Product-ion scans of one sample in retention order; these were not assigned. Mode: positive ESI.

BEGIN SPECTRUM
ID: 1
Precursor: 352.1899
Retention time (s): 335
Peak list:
334.178	100
335.184	32
352.188	17
261.057	11
160.040	10
196.057	10
159.118	10
241.103	9
107.091	9
289.138	9
269.063	9
212.127	9
350.233	9
257.970	9
209.075	8
117.076	8
135.051	8
332.122	8
217.112	8
254.096	8
325.132	8
315.152	8
233.964	8
147.043	8
194.084	8
261.999	8
329.112	8
206.074	8
END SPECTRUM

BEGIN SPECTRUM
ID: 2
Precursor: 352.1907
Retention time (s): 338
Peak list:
334.180	100
335.176	36
352.195	28
193.052	16
145.098	15
166.096	14
172.043	14
159.116	14
200.063	14
337.126	13
251.130	13
97.032	12
237.110	12
268.106	12
295.144	12
321.116	12
201.133	12
276.106	12
331.232	12
278.127	11
151.042	11
188.986	11
229.901	11
141.048	11
279.123	11
331.200	11
134.087	11
243.050	11
END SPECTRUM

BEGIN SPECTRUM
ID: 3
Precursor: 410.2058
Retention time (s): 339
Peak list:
285.124	100
267.116	72
286.129	55
268.119	44
211.122	33
287.133	19
359.249	15
410.204	14
388.276	13
96.094	12
240.129	12
378.155	12
155.079	12
253.107	12
267.168	12
269.124	12
309.920	12
340.247	12
269.005	11
395.014	11
123.103	11
110.103	11
249.065	11
295.197	11
392.169	10
307.051	10
341.238	10
178.891	10
END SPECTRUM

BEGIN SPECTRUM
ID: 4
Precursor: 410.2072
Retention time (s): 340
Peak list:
267.112	100
285.121	68
268.120	68
286.129	61
269.120	30
240.125	25
359.257	23
187.088	22
147.083	22
130.064	22
303.113	19
132.079	19
394.198	19
211.124	18
339.217	18
244.097	18
345.233	17
229.140	17
257.082	16
284.911	16
305.051	16
240.167	15
387.090	15
239.043	15
271.105	15
214.173	15
306.066	15
318.656	15
END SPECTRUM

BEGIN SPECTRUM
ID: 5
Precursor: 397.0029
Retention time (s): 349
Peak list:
204.034	100
220.027	40
206.030	28
222.024	24
169.061	23
380.180	17
207.028	15
342.137	12
130.016	11
296.108	11
328.163	11
363.139	9
267.991	9
363.094	9
202.065	9
158.055	8
174.989	8
220.069	8
339.140	8
106.035	8
176.031	8
302.733	8
288.148	8
260.101	8
159.972	8
161.969	8
189.057	8
227.185	8
END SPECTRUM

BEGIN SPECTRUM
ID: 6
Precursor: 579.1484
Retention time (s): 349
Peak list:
271.061	100
272.060	19
297.170	13
376.155	13
147.044	13
160.070	12
443.664	12
344.085	12
547.192	12
274.925	11
309.368	11
560.108	11
419.118	11
285.052	10
205.102	10
359.259	10
129.076	10
171.009	10
335.118	10
406.097	10
499.168	10
427.239	10
226.081	10
479.164	10
130.071	10
232.158	10
339.229	10
131.084	9
END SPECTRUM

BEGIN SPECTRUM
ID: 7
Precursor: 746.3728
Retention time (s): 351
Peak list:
746.374	100
454.195	29
275.173	26
150.091	19
728.346	17
155.085	14
273.157	12
744.358	11
593.329	11
404.113	11
136.046	10
321.118	10
634.287	10
729.358	10
711.213	10
412.190	10
449.360	10
472.112	10
329.110	10
490.092	10
596.971	10
704.155	10
473.794	9
634.592	9
709.345	9
728.202	9
98.055	9
217.989	9
END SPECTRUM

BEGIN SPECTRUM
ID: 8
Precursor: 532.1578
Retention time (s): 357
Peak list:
177.053	100
206.041	26
382.091	24
261.110	20
288.084	19
149.043	18
178.054	15
423.111	15
190.114	14
514.124	14
287.154	14
173.067	13
427.182	13
322.080	12
232.177	12
512.139	12
160.080	12
120.087	12
130.071	12
503.436	12
515.183	12
153.163	12
179.104	12
223.982	12
149.133	12
361.067	12
147.115	11
367.082	11
END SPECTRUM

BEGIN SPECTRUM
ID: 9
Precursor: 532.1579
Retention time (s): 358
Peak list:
177.055	100
382.092	26
180.101	15
516.161	14
206.042	12
178.062	12
357.216	11
145.029	11
370.036	10
293.202	9
286.068	9
109.061	9
310.982	9
285.218	9
236.046	9
286.182	9
143.117	9
468.273	9
201.080	9
351.761	9
166.094	8
188.026	8
287.043	8
397.133	8
301.873	8
130.063	8
267.034	8
377.210	8
END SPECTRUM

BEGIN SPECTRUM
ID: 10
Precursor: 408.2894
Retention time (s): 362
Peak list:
408.289	100
206.034	24
238.061	15
208.060	11
165.008	11
339.060	10
377.128	8
336.091	8
220.054	8
353.247	8
299.191	7
262.053	7
232.051	7
341.244	6
267.036	6
330.206	6
294.086	6
155.995	6
221.063	6
149.025	6
107.057	5
296.086	5
122.062	5
328.046	5
354.255	5
389.189	5
309.053	5
162.096	5
END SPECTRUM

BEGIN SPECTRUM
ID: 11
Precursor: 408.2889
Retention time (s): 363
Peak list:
408.288	100
277.101	22
334.081	22
294.090	17
248.043	16
207.042	15
337.210	14
303.083	14
339.210	14
260.046	14
331.091	14
359.242	14
238.063	12
377.120	12
119.085	12
151.081	11
239.057	11
149.012	11
177.125	11
281.129	11
319.192	11
129.112	10
228.223	10
276.972	10
173.033	10
199.067	10
241.930	10
369.397	10
END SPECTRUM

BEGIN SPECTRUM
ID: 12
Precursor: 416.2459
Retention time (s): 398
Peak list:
230.120	100
184.115	36
242.121	31
331.210	28
187.077	26
289.122	25
288.128	21
224.104	20
231.122	18
271.109	16
309.088	16
235.145	16
280.097	14
282.130	14
185.131	14
193.063	14
313.202	13
192.102	13
295.100	13
375.250	12
198.095	12
258.082	12
312.055	12
126.096	12
186.109	12
318.003	12
105.002	12
109.034	12
END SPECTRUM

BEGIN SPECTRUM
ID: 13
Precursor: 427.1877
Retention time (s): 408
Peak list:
391.166	100
409.182	61
392.176	30
341.246	20
410.186	19
392.222	18
409.240	16
236.122	15
411.190	14
393.173	13
413.385	13
279.078	13
427.182	12
179.997	12
71.982	11
291.062	11
363.168	11
100.992	11
266.128	11
197.050	11
242.101	11
239.059	11
245.079	11
278.068	11
180.146	11
199.067	11
159.109	11
411.238	11
END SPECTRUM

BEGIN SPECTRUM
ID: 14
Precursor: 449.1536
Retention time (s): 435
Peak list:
337.023	100
393.087	73
282.111	62
121.064	45
163.011	37
180.065	32
162.058	27
266.079	26
149.058	26
338.038	23
240.098	20
161.133	19
264.108	19
107.083	18
147.116	18
175.014	18
145.989	18
331.217	18
103.052	17
283.110	17
181.068	16
247.127	16
300.119	16
323.231	15
430.161	15
338.013	15
310.101	15
175.144	14
END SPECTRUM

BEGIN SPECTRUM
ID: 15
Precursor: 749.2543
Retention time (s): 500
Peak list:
177.054	100
437.190	37
178.056	32
438.195	14
231.063	14
257.079	13
117.034	12
145.029	11
335.216	11
297.063	9
574.267	8
245.076	8
371.145	8
439.203	7
429.119	7
159.011	7
454.164	7
528.077	7
696.685	7
175.072	6
383.141	6
229.093	6
429.296	6
253.086	6
286.107	6
350.095	6
199.097	6
469.692	6
END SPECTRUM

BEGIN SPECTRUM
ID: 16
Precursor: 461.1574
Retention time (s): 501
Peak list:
161.061	100
291.101	93
137.060	68
231.078	61
292.101	59
199.073	41
259.073	34
161.082	34
263.109	33
260.084	32
277.081	32
232.086	29
119.086	27
276.083	26
177.165	26
446.285	25
171.084	25
248.086	23
249.087	23
261.088	21
239.041	21
383.033	21
232.054	20
346.232	20
276.121	20
150.096	20
187.075	20
357.833	20
END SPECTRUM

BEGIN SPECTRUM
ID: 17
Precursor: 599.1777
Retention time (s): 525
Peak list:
597.183	100
599.183	90
571.189	28
351.168	27
327.240	22
497.158	20
524.159	20
138.056	19
584.094	19
501.189	19
133.070	17
568.153	17
510.351	17
459.177	17
186.077	17
356.436	17
597.344	17
496.164	17
585.291	17
175.133	16
422.193	16
469.107	16
189.129	16
368.058	16
444.205	16
111.098	16
465.652	15
320.269	15
END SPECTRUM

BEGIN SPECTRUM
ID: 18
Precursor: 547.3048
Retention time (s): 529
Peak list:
532.302	100
492.313	56
236.088	34
511.096	31
339.266	26
493.312	25
528.107	23
201.165	21
504.284	21
161.136	19
340.274	19
149.136	18
321.254	18
529.110	18
213.160	17
510.096	17
187.154	16
520.280	16
492.082	16
135.118	16
175.146	15
245.190	15
211.145	15
154.049	14
514.284	14
494.313	13
410.229	13
199.146	12
END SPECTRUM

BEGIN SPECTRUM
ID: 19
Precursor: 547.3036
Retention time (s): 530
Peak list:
532.302	100
492.308	67
339.266	34
493.304	33
510.093	33
528.099	29
533.307	24
530.262	20
492.082	19
511.094	15
504.280	15
163.110	14
229.156	14
290.136	13
215.177	13
454.187	12
321.254	12
278.139	12
514.290	12
532.379	12
358.059	11
293.096	11
493.075	11
135.120	11
229.195	10
259.206	10
319.181	10
529.100	10
END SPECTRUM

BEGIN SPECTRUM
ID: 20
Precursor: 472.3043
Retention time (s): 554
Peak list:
196.059	100
299.257	63
178.050	47
472.309	45
160.041	41
134.060	30
300.262	30
161.037	16
225.220	14
206.191	12
311.183	12
98.989	12
149.123	12
165.092	12
179.056	11
355.245	11
433.232	11
383.006	11
109.099	11
176.990	11
335.249	11
151.098	10
105.073	10
233.147	10
107.083	10
130.089	10
142.941	10
454.219	10
END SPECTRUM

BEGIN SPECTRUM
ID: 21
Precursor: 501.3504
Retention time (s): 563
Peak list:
501.353	100
337.276	25
256.098	20
386.225	19
277.223	14
159.030	13
299.136	12
419.651	12
400.107	11
211.141	11
372.298	11
136.044	11
287.022	11
293.192	11
348.802	11
399.181	10
247.164	10
268.073	10
486.354	10
231.075	10
138.003	10
135.120	10
121.099	9
207.202	9
137.135	9
195.001	9
207.088	9
109.106	9
END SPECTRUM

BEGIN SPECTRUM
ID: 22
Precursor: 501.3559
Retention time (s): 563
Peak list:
501.354	100
386.228	21
180.965	20
148.042	17
311.086	16
343.167	16
162.027	15
214.081	15
267.972	15
161.090	15
202.050	15
298.219	15
217.054	15
410.229	15
270.072	15
160.989	14
177.096	14
354.000	14
139.051	14
219.026	14
123.127	14
166.053	14
251.987	14
321.105	14
454.095	14
213.911	14
349.118	14
480.250	14
END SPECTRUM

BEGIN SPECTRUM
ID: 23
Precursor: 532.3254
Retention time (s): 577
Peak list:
372.253	100
354.241	35
373.255	35
242.117	20
166.049	13
260.125	10
355.248	9
495.346	8
256.171	5
176.987	5
374.264	5
123.117	5
191.176	5
201.161	5
149.138	5
135.079	4
216.134	4
242.156	4
135.116	4
192.071	4
146.059	4
174.053	4
262.142	4
121.113	3
326.249	3
219.205	3
137.130	3
276.155	3
END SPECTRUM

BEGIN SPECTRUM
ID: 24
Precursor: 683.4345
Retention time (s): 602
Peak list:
683.436	100
409.206	6
407.195	6
534.256	6
222.062	6
403.235	6
403.180	6
133.067	5
480.229	5
371.198	5
437.304	5
227.135	4
301.121	4
278.003	4
299.151	4
231.061	4
307.229	4
371.100	4
524.299	4
381.344	4
406.712	4
209.161	4
240.994	4
359.288	4
360.302	4
435.157	4
457.224	4
497.155	4
END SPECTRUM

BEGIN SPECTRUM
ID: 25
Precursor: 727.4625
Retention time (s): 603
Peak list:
727.459	100
133.087	11
725.544	11
216.882	8
419.171	8
593.180	8
123.859	8
387.150	7
280.208	7
186.077	7
183.849	7
441.199	7
622.231	7
196.922	7
383.178	7
499.751	7
261.154	7
190.166	6
305.232	6
345.186	6
287.141	6
319.225	6
449.083	6
211.064	6
345.123	6
552.286	6
334.079	6
255.153	6
END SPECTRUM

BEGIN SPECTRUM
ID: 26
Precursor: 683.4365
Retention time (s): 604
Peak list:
683.434	100
534.252	9
335.125	8
374.143	7
681.406	6
528.709	6
633.297	6
235.963	6
430.839	6
379.220	6
135.116	5
133.086	5
183.103	5
372.230	5
407.211	5
331.233	5
566.346	5
85.960	5
337.138	5
197.843	5
517.304	5
129.976	5
199.089	5
203.191	5
348.896	5
445.883	5
515.971	5
233.117	5
END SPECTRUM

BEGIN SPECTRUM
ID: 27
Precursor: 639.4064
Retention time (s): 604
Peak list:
639.408	100
363.211	16
327.231	11
328.231	9
313.266	8
319.218	8
206.154	7
120.873	7
362.318	7
601.317	6
359.224	5
343.104	5
273.007	5
516.784	5
597.210	5
599.223	5
472.351	5
175.159	5
156.982	5
165.058	5
213.081	5
305.239	4
342.193	4
360.259	4
171.116	4
229.206	4
237.159	4
254.104	4
END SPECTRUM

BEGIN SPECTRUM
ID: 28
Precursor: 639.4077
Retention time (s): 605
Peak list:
639.409	100
363.213	24
327.229	6
364.219	6
368.229	6
335.129	5
321.216	4
103.941	4
522.966	4
133.090	4
358.215	4
307.224	4
523.198	4
97.103	4
139.075	4
243.110	4
287.141	4
337.200	4
353.176	4
319.212	4
439.172	4
252.083	4
269.191	4
616.216	4
189.000	4
301.147	4
314.903	4
346.113	4
END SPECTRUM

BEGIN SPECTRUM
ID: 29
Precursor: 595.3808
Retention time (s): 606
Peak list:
595.380	100
319.222	34
301.138	14
320.227	10
149.022	8
317.205	7
243.125	6
317.105	5
321.250	5
279.225	5
315.072	5
256.154	4
461.450	4
237.036	4
126.070	4
233.017	4
406.667	4
170.096	4
199.140	4
287.133	4
360.285	4
245.234	4
293.195	4
329.206	4
261.167	4
315.188	4
359.117	4
369.210	4
END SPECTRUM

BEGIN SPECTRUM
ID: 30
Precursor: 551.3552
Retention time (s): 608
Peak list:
551.353	100
523.267	7
271.155	6
475.217	5
200.100	5
531.283	5
227.047	4
423.315	4
533.290	4
215.091	4
217.186	4
431.231	4
461.300	4
474.360	4
284.060	4
147.086	4
397.718	4
465.244	4
533.216	4
63.031	3
386.254	3
532.301	3
540.761	3
304.118	3
525.284	3
309.228	3
337.238	3
494.574	3
END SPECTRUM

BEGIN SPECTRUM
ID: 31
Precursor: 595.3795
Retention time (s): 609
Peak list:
595.381	100
319.225	35
301.138	13
320.232	11
186.082	7
517.357	7
580.324	7
367.204	6
317.207	6
417.700	6
178.132	6
109.100	6
128.965	5
231.033	5
313.218	5
327.228	5
113.058	5
478.127	5
366.150	5
339.159	5
553.285	5
477.180	5
169.110	5
283.165	5
124.082	5
149.024	5
192.947	5
183.092	5
END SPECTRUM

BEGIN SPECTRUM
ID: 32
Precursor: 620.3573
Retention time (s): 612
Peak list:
319.223	100
540.006	71
620.356	58
602.350	49
300.124	35
556.352	32
477.988	29
301.138	27
558.011	26
370.206	26
345.241	23
249.144	22
368.187	21
159.117	21
557.345	21
325.210	20
323.249	20
295.237	18
343.230	17
455.993	17
187.144	16
559.361	16
341.212	16
199.150	16
319.277	16
538.325	15
241.195	15
173.131	15
END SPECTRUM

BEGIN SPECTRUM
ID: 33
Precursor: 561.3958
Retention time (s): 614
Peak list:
561.396	100
550.245	13
548.246	13
163.115	10
496.320	10
161.129	10
495.322	9
532.231	9
518.475	9
558.315	9
494.325	9
135.083	9
393.213	8
177.136	8
337.229	8
384.677	8
149.089	8
377.672	8
278.141	7
191.184	7
274.187	7
341.186	7
377.159	7
495.232	7
161.803	7
275.190	7
210.155	7
412.221	7
END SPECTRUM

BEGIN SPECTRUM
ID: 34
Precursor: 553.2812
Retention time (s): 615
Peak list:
553.278	100
551.358	40
509.252	18
525.282	9
535.271	8
465.232	7
536.274	7
481.256	6
534.305	5
316.163	5
512.303	4
535.318	4
421.195	4
301.148	4
532.279	4
133.088	4
551.287	4
153.094	4
524.254	4
78.016	3
265.010	3
533.290	3
491.251	3
331.110	3
410.230	3
453.260	3
214.182	3
464.294	3
END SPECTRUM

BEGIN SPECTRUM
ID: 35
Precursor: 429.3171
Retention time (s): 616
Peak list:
429.318	100
165.091	67
151.076	20
149.097	14
289.209	13
311.295	11
261.212	10
152.082	9
357.228	9
166.055	7
324.329	7
137.099	7
161.133	7
381.242	7
117.038	7
125.063	7
321.237	7
373.815	7
160.039	7
172.124	6
205.124	6
166.089	6
142.013	6
170.997	6
250.032	6
264.923	6
186.117	6
227.179	6
END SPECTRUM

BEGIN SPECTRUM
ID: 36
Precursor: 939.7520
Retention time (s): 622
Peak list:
639.488	100
640.490	38
357.231	36
339.221	21
375.242	15
641.494	12
358.234	7
340.223	5
376.244	4
642.495	2
321.210	2
359.234	2
640.577	1
341.221	1
643.479	1
639.634	1
END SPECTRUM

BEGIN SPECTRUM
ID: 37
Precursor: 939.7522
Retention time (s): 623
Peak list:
639.488	100
640.489	44
357.232	43
339.220	19
375.242	12
641.492	10
358.234	7
340.225	6
376.246	4
359.234	2
321.209	2
642.491	2
339.269	1
END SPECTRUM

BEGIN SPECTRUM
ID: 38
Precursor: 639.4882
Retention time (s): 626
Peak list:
339.220	100
357.230	86
639.485	38
375.242	37
358.237	32
321.211	31
337.267	15
343.224	15
341.207	13
376.243	12
322.213	11
340.227	10
342.215	7
323.251	6
359.234	6
337.174	5
338.276	4
339.293	4
206.040	4
361.227	4
339.168	4
601.434	4
287.138	4
348.028	4
355.206	4
301.258	4
339.155	4
315.927	3
END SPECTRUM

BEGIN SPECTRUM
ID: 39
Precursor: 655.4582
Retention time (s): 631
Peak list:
355.192	100
337.181	77
336.177	57
339.183	29
271.081	27
299.114	26
356.195	23
354.192	20
371.191	19
373.191	18
199.027	17
335.171	15
340.182	14
185.011	13
357.192	13
321.246	12
353.182	11
655.449	11
252.084	10
334.161	10
239.057	10
289.095	10
203.022	10
338.185	10
359.255	9
251.072	9
360.263	8
375.197	8
END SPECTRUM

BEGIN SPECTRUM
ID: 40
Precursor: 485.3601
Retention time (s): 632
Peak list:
485.360	100
321.277	32
313.273	23
322.279	13
187.147	9
314.275	8
109.101	7
483.344	6
167.102	6
157.124	6
189.173	6
320.266	6
135.007	5
109.065	5
243.029	5
313.208	5
201.077	5
276.107	5
290.191	5
175.147	5
415.793	5
295.060	5
155.015	5
187.074	5
233.135	5
154.057	5
136.936	5
217.028	4
END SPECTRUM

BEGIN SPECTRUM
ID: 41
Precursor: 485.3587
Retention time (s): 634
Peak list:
485.358	100
321.275	40
322.277	10
313.272	9
186.066	6
149.092	5
327.225	4
91.069	4
288.204	3
395.256	3
245.128	3
290.055	3
346.246	3
137.064	3
323.256	3
279.183	3
139.070	3
147.062	3
370.097	3
401.150	3
137.094	3
185.042	3
470.210	3
186.017	3
191.151	3
191.179	3
340.236	3
482.562	3
END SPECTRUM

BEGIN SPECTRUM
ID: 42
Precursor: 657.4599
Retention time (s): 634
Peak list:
355.191	100
337.180	82
356.191	36
359.258	35
338.183	35
339.181	30
336.171	30
373.193	25
299.116	24
357.192	23
215.059	20
271.083	20
335.167	19
354.190	18
185.012	18
340.182	17
341.181	15
363.286	14
217.050	13
241.072	13
273.084	13
358.196	13
374.194	12
359.189	11
189.006	10
243.050	10
285.097	10
173.009	10
END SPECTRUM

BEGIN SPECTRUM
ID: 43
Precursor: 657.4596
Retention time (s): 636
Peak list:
355.192	100
337.179	61
336.175	36
339.181	35
354.193	31
299.115	25
357.192	24
359.254	19
185.012	18
356.194	17
271.083	17
341.175	15
321.238	13
338.185	13
253.078	13
289.095	12
273.079	12
340.184	12
375.189	12
655.453	12
189.004	12
373.192	12
359.189	11
199.026	10
358.191	10
335.164	10
199.004	9
255.086	9
END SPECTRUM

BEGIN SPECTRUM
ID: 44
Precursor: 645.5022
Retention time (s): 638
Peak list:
345.237	100
343.221	54
346.241	26
321.245	10
347.244	10
344.225	10
342.209	9
327.231	8
630.429	6
345.176	5
341.208	5
524.318	5
350.258	5
325.202	5
348.263	5
363.205	5
323.249	4
381.202	4
349.125	4
361.221	4
347.132	4
343.160	4
257.227	4
350.187	4
276.119	3
268.109	3
519.475	3
534.313	3
END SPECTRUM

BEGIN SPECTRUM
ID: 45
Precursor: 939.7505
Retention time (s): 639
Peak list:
343.221	100
639.484	71
637.470	65
638.472	39
640.488	27
357.230	24
355.214	23
344.225	18
339.219	16
375.241	15
636.456	15
635.455	13
373.225	12
337.203	11
374.227	8
356.222	8
641.486	8
358.236	7
340.223	4
338.206	4
345.234	2
643.487	2
638.551	2
321.209	2
637.582	2
643.453	2
639.395	2
642.480	2
END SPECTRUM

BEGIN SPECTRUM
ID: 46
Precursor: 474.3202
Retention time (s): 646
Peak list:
196.060	100
178.049	55
160.039	41
197.064	11
134.060	10
179.054	6
132.044	6
153.043	6
104.051	4
161.040	4
134.081	2
337.201	2
287.123	2
373.233	2
149.100	2
152.067	2
238.068	2
135.031	2
217.241	2
356.218	2
97.980	2
179.139	2
116.051	2
198.066	2
149.024	1
177.175	1
131.090	1
394.659	1
END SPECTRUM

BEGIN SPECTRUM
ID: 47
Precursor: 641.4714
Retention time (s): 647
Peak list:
343.221	100
344.224	37
321.239	12
341.207	11
345.237	8
345.218	5
639.409	4
327.226	4
341.245	4
341.165	3
356.213	3
339.189	3
345.283	3
355.213	3
323.289	3
598.186	3
299.256	3
621.475	3
639.472	3
639.361	3
377.244	3
327.160	3
322.243	2
298.178	2
344.304	2
229.122	2
346.388	2
361.242	2
END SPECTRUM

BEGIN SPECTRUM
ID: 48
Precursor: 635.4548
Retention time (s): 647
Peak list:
355.216	100
337.205	80
373.225	65
321.240	37
635.450	27
356.218	26
338.205	24
335.125	17
374.225	16
357.215	11
322.241	11
375.240	10
336.125	9
355.332	9
327.232	8
339.199	8
328.230	7
313.275	7
337.267	7
329.240	6
335.259	6
397.182	6
341.215	6
176.929	6
283.139	5
199.069	5
328.265	5
335.202	5
END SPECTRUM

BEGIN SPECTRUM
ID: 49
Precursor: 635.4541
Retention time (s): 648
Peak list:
355.214	100
337.204	71
373.225	52
321.240	32
356.219	30
635.452	26
374.231	19
338.207	11
327.230	10
339.201	9
322.242	8
335.130	7
357.219	7
341.211	6
343.237	6
373.139	6
299.265	6
335.167	6
215.184	5
374.326	5
433.205	5
633.338	5
271.204	5
340.241	5
328.233	5
197.080	5
430.132	5
305.252	5
END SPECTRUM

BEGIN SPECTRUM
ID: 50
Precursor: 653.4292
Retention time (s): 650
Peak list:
371.186	100
373.188	66
353.175	50
355.180	40
372.192	34
271.085	28
215.059	27
299.117	27
375.181	24
653.427	24
354.178	23
352.171	22
376.184	21
289.097	18
321.243	17
357.169	15
351.163	15
651.426	15
185.008	14
334.158	14
391.202	14
374.184	13
217.055	13
356.184	13
393.199	13
158.992	12
370.187	12
273.080	12
END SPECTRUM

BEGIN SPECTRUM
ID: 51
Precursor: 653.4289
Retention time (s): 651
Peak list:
373.189	100
371.187	96
355.178	65
375.182	61
215.058	49
321.238	39
353.176	36
653.422	32
271.083	32
372.186	28
357.173	28
374.186	27
352.172	26
356.176	26
354.178	24
299.117	23
355.216	22
297.099	21
285.091	19
203.026	17
370.190	16
284.096	16
273.078	15
185.008	15
391.207	15
283.084	13
189.008	13
190.998	13
END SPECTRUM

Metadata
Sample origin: Homo sapiens
Instrument: maXis
Study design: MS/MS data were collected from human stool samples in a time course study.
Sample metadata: method: maXis instrument, MS/MS; material: stool
Study: Human Stool Study from Human Stool
